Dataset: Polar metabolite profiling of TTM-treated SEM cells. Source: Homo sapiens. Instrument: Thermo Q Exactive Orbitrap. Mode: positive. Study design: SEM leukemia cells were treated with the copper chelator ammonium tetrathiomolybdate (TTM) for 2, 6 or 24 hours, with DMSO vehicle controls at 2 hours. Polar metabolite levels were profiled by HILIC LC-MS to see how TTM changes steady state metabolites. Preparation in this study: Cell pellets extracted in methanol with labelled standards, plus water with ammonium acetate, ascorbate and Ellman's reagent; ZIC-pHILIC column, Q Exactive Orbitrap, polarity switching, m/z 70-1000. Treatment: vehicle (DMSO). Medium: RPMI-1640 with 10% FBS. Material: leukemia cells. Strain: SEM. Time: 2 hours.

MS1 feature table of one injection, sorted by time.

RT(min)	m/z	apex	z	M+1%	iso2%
8.85	342.083	1.6e5	-	-	-
8.85	381.151	1.4e5	-	-	-
8.85	293.135	1.3e5	-	-	-
8.87	382.136	3.8e5	-	-	-
8.87	367.135	3.5e5	-	-	-
8.87	300.120	3.3e5	-	-	-
8.87	305.088	1.6e5	-	-	-
8.87	333.023	1.6e5	-	-	-
8.87	270.055	1.5e5	-	-	-
8.87	273.081	1.3e5	-	-	-
8.87	291.070	1.3e5	-	-	-
8.89	265.104	7.3e5	-	-	-
8.89	374.131	1.7e5	-	-	-
8.91	371.043	3.6e5	-	-	-
8.93	373.075	4.2e5	-	-	-
8.93	270.109	3.5e5	-	-	-
8.93	686.100	2.5e5	-	-	-
8.93	329.146	2.4e5	-	-	-
8.93	215.103	2.1e5	-	-	-
8.95	213.051	3.0e5	-	-	-
8.95	230.114	1.5e5	-	-	-
8.95	96.081	1.1e5	-	-	-
8.97	73.076	1.5e5	-	-	-
8.97	73.789	1.3e5	-	-	-
8.97	607.162	1.1e5	-	-	-
8.98	147.069	6.4e5	-	-	-
8.98	153.030	2.4e5	-	-	-
8.98	536.167	1.1e5	-	-	-
9.00	130.044	7.1e5	-	-	-
9.00	332.563	5.2e5	-	-	-
9.00	110.027	4.4e5	-	-	-
9.00	444.115	3.0e5	-	-	-
9.00	542.070	2.7e5	-	-	-
9.00	462.364	2.3e5	-	-	-
9.00	73.790	1.8e5	-	-	-
9.00	398.167	1.8e5	-	-	-
9.00	224.067	1.5e5	-	-	-
9.00	331.003	1.2e5	-	-	-
9.02	368.120	5.3e5	-	-	-
9.02	183.041	5.2e5	-	-	-
9.02	344.077	3.0e5	-	-	-
9.02	151.097	2.5e5	-	-	-
9.02	147.067	2.3e5	-	-	-
9.02	231.062	2.1e5	-	-	-
9.02	366.059	1.9e5	-	-	-
9.02	87.092	1.6e5	-	-	-
9.02	243.062	1.4e5	-	-	-
9.02	109.102	1.3e5	-	-	-
9.02	190.051	1.1e5	-	-	-
9.02	811.115	1.1e5	-	-	-
9.02	193.144	8.6e4	-	-	-
9.04	293.146	2.2e5	-	-	-
9.04	127.022	1.5e5	-	-	-
9.04	295.114	1.4e5	-	-	-
9.04	499.179	1.4e5	-	-	-
9.06	131.047	4.4e5	-	-	-
9.06	225.055	2.4e5	-	-	-
9.06	358.165	1.9e5	-	-	-
9.06	108.012	1.8e5	-	-	-
9.06	151.048	1.7e5	-	-	-
9.06	251.037	1.5e5	-	-	-
9.06	502.067	1.4e5	-	-	-
9.06	406.136	1.1e5	-	-	-
9.06	199.181	9.4e4	-	-	-
9.06	185.185	8.3e4	-	-	-
9.08	315.072	5.8e5	-	-	-
9.08	167.049	2.7e5	-	-	-
9.08	178.123	2.3e5	-	-	-
9.08	497.163	1.6e5	-	-	-
9.08	85.029	1.5e5	-	-	-
9.08	191.041	1.4e5	-	-	-
9.08	202.119	1.2e5	-	-	-
9.10	147.071	9.4e5	-	-	-
9.10	148.004	3.5e5	-	-	-
9.10	147.092	1.8e5	-	-	-
9.10	297.061	1.8e5	-	-	-
9.10	147.063	1.6e5	-	-	-
9.10	130.038	1.4e5	-	-	-
9.10	114.111	1.3e5	-	-	-
9.10	270.062	1.3e5	-	-	-
9.10	301.115	1.3e5	-	-	-
9.10	102.075	1.2e5	-	-	-
9.10	156.150	1.1e5	-	-	-
9.12	396.152	2.5e5	-	-	-
9.14	130.056	6.6e5	-	-	-
9.14	169.986	1.8e5	-	-	-
9.14	304.114	8.3e4	-	-	-
9.16	238.072	1.5e5	-	-	-
9.16	176.140	1.4e5	-	-	-
9.16	248.036	1.4e5	-	-	-
9.16	130.059	1.3e5	-	-	-
9.16	253.083	1.2e5	-	-	-
9.16	173.093	1.2e5	-	-	-
9.18	473.122	5.5e5	-	-	-
9.18	393.104	3.5e5	-	-	-
9.18	311.088	1.4e5	-	-	-
9.18	185.165	1.0e5	-	-	-
9.20	316.103	6.6e5	-	-	-
9.20	140.071	1.3e5	-	-	-
9.20	286.249	1.1e5	-	-	-
9.20	269.100	1.0e5	-	-	-
9.21	116.035	9.3e5	-	-	-
9.21	456.136	1.6e5	-	-	-
9.21	260.088	1.6e5	-	-	-
9.21	322.078	1.4e5	-	-	-
9.21	253.104	1.4e5	-	-	-
9.21	356.099	1.4e5	-	-	-
9.21	74.024	1.3e5	-	-	-
9.21	155.088	1.3e5	-	-	-
9.21	160.182	1.2e5	-	-	-
9.21	303.091	1.2e5	-	-	-
9.21	226.083	1.1e5	-	-	-
9.21	294.055	1.1e5	-	-	-
9.21	99.056	9.8e4	-	-	-
9.23	117.114	6.3e5	-	-	-
9.23	245.077	4.9e5	-	-	-
9.23	347.060	2.5e5	-	-	-
9.23	285.070	2.4e5	-	-	-
9.23	193.134	1.6e5	-	-	-
9.23	438.380	1.4e5	-	-	-
9.25	177.025	1.6e5	-	-	-
9.25	277.056	1.2e5	-	-	-
9.25	283.093	1.1e5	-	-	-
9.25	326.088	1.1e5	-	-	-
9.27	361.184	3.3e5	-	-	-
9.27	247.045	2.5e5	-	-	-
9.29	428.141	1.3e5	-	-	-
9.29	536.167	1.2e5	-	-	-
9.31	327.072	3.7e5	-	-	-
9.31	299.125	2.2e5	-	-	-
9.31	265.115	2.0e5	-	-	-
9.31	544.176	1.5e5	-	-	-
9.31	179.036	1.2e5	-	-	-
9.31	470.152	1.1e5	-	-	-
9.33	287.097	1.4e5	-	-	-
9.33	389.120	1.2e5	-	-	-
9.33	354.104	1.2e5	-	-	-
9.33	123.092	1.1e5	-	-	-
9.33	367.095	1.0e5	-	-	-
9.33	244.191	1.0e5	-	-	-
9.35	537.044	2.8e5	-	-	-
9.35	87.044	2.5e5	-	-	-
9.35	426.162	1.5e5	-	-	-
9.35	209.086	1.3e5	-	-	-
9.35	162.009	1.3e5	-	-	-
9.37	236.125	1.9e5	-	-	-
9.37	337.136	1.2e5	-	-	-
9.39	143.155	5.0e5	-	-	-
9.39	101.060	2.1e5	-	-	-
9.39	120.045	1.7e5	-	-	-
9.39	128.144	1.2e5	-	-	-
9.39	190.051	1.1e5	-	-	-
9.41	191.067	5.0e5	-	-	-
9.41	312.081	3.3e5	-	-	-
9.41	248.125	2.3e5	-	-	-
9.41	210.098	2.2e5	-	-	-
9.41	267.098	2.0e5	-	-	-
9.41	246.061	1.5e5	-	-	-
9.41	414.126	1.3e5	-	-	-
9.41	312.130	1.2e5	-	-	-
9.43	403.086	6.2e5	-	-	-
9.43	246.109	5.3e5	-	-	-
9.43	375.092	4.9e5	-	-	-
9.43	249.120	3.1e5	-	-	-
9.43	185.056	2.7e5	-	-	-
9.43	433.097	2.6e5	-	-	-
9.43	332.110	2.4e5	-	-	-
9.43	343.115	1.6e5	-	-	-
9.43	356.120	1.3e5	-	-	-
9.45	148.054	8.3e5	-	-	-
9.45	380.120	6.8e5	-	-	-
9.45	274.056	6.7e5	-	-	-
9.45	215.064	6.3e5	-	-	-
9.45	193.083	5.1e5	-	-	-
9.45	145.061	2.7e5	-	-	-
9.45	370.147	2.2e5	-	-	-
9.45	314.099	2.1e5	-	-	-
9.45	448.365	2.0e5	-	-	-
9.45	100.076	2.0e5	-	-	-
9.45	452.141	2.0e5	-	-	-
9.45	213.049	1.9e5	-	-	-
9.45	248.114	1.6e5	-	-	-
9.45	434.131	1.2e5	-	-	-
9.45	386.109	1.1e5	-	-	-
9.45	293.107	1.1e5	-	-	-
9.47	328.067	4.9e5	-	-	-
9.47	330.130	4.6e5	-	-	-
9.47	528.158	4.3e5	-	-	-
9.47	438.126	3.9e5	-	-	-
9.47	338.120	3.7e5	-	-	-
9.47	405.102	3.6e5	-	-	-
9.47	130.046	3.3e5	-	-	-
9.47	365.108	2.2e5	-	-	-
9.47	228.099	2.0e5	-	-	-
9.47	223.093	2.0e5	-	-	-
9.47	390.104	1.8e5	-	-	-
9.47	500.163	1.7e5	-	-	-
9.47	425.046	1.5e5	-	-	-
9.47	316.114	1.4e5	-	-	-
9.47	341.099	1.4e5	-	-	-
